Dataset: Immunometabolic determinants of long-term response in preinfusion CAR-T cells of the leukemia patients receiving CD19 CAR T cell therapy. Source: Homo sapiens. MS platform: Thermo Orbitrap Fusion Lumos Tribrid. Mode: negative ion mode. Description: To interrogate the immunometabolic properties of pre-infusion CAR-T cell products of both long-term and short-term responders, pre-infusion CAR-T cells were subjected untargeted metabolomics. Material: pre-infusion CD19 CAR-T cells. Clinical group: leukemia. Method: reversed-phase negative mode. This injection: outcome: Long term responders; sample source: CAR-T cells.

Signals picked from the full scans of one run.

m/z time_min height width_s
129.9365 2.22 1.0e5 6
192.9293 2.22 9.2e4 35
163.8977 2.22 9.0e4 31
119.9077 2.22 8.3e4 32
163.8472 2.22 7.3e4 29
161.8501 2.22 7.0e4 31
309.8567 2.22 6.5e4 31
187.8738 2.22 5.8e4 31
137.8992 2.22 5.7e4 30
329.8386 2.22 5.7e4 28
101.9412 2.22 5.6e4 32
199.9005 2.22 4.7e4 31
136.9100 2.22 4.7e4 33
251.8223 2.22 4.5e4 29
524.9395 2.22 4.4e4 12
146.9388 2.26 3.0e5 35
173.9264 2.32 1.5e5 34
129.9365 2.32 1.0e5 5
202.0543 2.32 8.7e4 4
102.9489 2.32 6.3e4 34
202.4733 2.32 5.5e4 6
336.8590 2.32 4.5e4 30
202.1024 2.33 7.1e4 3
179.9365 2.33 4.5e4 31
201.3520 2.33 4.4e4 3
127.8703 2.35 1.6e5 2
114.9342 2.35 1.6e5 5
540.0541 2.35 9.2e4 4
135.9022 2.36 1.4e5 24
219.8627 2.36 5.8e4 30
118.9269 2.37 1.1e5 11
229.8745 2.37 5.5e4 31
129.9365 2.38 1.0e5 6
227.9602 2.40 4.9e4 5
272.9579 2.41 6.4e4 5
196.0233 2.41 6.4e4 5
112.9994 2.43 2.3e5 28
202.0578 2.43 1.8e5 4
202.0963 2.43 1.5e5 3
188.9133 2.43 6.8e4 34
